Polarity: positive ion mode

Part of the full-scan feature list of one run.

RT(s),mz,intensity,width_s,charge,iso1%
476,301.254,5.6e1,6,-,-
476,143.958,1.5e1,7,-,-
476,607.307,6.8e1,3,1,39
476,257.223,3.3e1,11,-,-
477,100.507,1.9e1,17,-,-
477,156.986,1.4e1,4,-,-
477,102.018,1.1e1,4,-,-
479,636.216,2.4e1,4,-,-
479,112.955,1.4e1,8,-,-
479,236.946,1.1e1,3,-,-
479,532.307,1.4e1,3,-,-
479,609.324,1.2e1,3,-,-
480,186.955,4.8e1,5,-,-
480,139.992,1.6e1,3,-,-
481,531.291,3.8e1,3,-,-
481,568.316,2.2e1,3,-,-
481,154.989,1.5e1,6,-,-
481,485.268,1.2e1,4,-,-
483,111.517,1.5e1,7,-,-
483,128.951,6.5e1,98,-,-
483,111.980,2.5e1,5,-,-
485,141.958,5.1e1,21,-,-
485,184.978,1.3e1,6,-,-
486,128.953,6.4e1,7,-,-
486,130.008,1.3e1,8,-,-
486,169.975,1.6e1,2,-,-
488,149.022,1.8e1,4,-,-
488,113.962,6.0e1,4,-,-
488,139.983,1.7e1,9,-,-
488,171.993,1.7e1,6,-,-
489,113.964,7.4e1,21,-,-
489,140.993,1.1e1,2,-,-
489,186.959,5.2e1,8,-,-
489,145.932,1.6e1,3,-,-
490,141.961,5.4e1,7,-,-
492,111.980,2.8e1,3,-,-
492,241.882,1.6e1,5,-,-
493,154.992,1.1e1,4,-,-
494,141.958,4.4e1,11,-,-
494,115.965,2.2e1,6,-,-
495,149.951,1.0e1,3,-,-
496,112.955,1.7e1,10,-,-
497,228.194,2.1e1,6,-,-
498,100.507,2.0e1,16,-,-
498,111.985,2.0e1,11,-,-
499,145.932,1.9e1,4,-,-
499,157.999,1.7e1,6,-,-
499,111.519,1.4e1,11,-,-
500,143.960,1.7e1,5,-,-
500,114.973,1.1e1,9,-,-
501,169.975,1.9e1,6,1,16
503,110.017,2.6e1,53,-,-
504,156.962,1.4e1,5,-,-
505,169.979,2.1e1,14,-,-
505,112.956,1.6e1,5,-,-
505,130.966,6.0e1,22,-,-
506,111.987,1.6e1,3,-,-
507,139.985,1.9e1,14,-,-
508,171.992,1.6e1,10,-,-
509,258.881,1.2e1,6,-,-
510,265.103,2.5e1,5,-,-
510,143.954,1.5e1,12,-,-
511,141.957,4.6e1,7,-,-
511,241.882,2.2e1,6,-,-
513,112.953,1.1e1,4,-,-
514,115.966,2.1e1,11,-,-
515,113.965,6.5e1,4,-,-
515,156.968,1.2e1,5,-,-
517,265.103,2.7e1,5,-,-
518,112.015,5.0e1,65,-,-
518,130.963,4.9e1,3,-,-
520,141.960,5.4e1,14,-,-
523,153.987,1.1e1,6,-,-
524,115.967,2.0e1,10,-,-
525,141.957,5.3e1,5,-,-
525,111.981,2.3e1,17,-,-
525,158.003,1.5e1,5,-,-
525,157.084,1.5e1,6,-,-
526,258.883,1.1e1,6,-,-
527,182.972,1.5e1,6,-,-
527,186.956,5.7e1,52,-,-
527,111.518,1.6e1,16,-,-
527,171.988,1.3e1,6,-,-
528,145.935,1.9e1,4,-,-
529,169.976,2.0e1,11,-,-
529,156.967,1.2e1,8,-,-
531,112.962,1.8e1,4,-,-
532,157.996,1.8e1,5,-,-
532,130.966,6.4e1,38,-,-
534,171.997,1.1e1,6,-,-
535,112.016,4.5e1,19,-,-
535,110.017,2.8e1,9,-,-
535,139.986,2.3e1,21,-,-
536,112.954,1.4e1,7,-,-
538,128.953,5.8e1,6,-,-
538,111.982,2.7e1,10,-,-
538,241.882,1.5e1,3,-,-
538,114.975,1.3e1,5,-,-
539,115.965,2.1e1,10,-,-
543,466.221,6.5e1,12,-,-
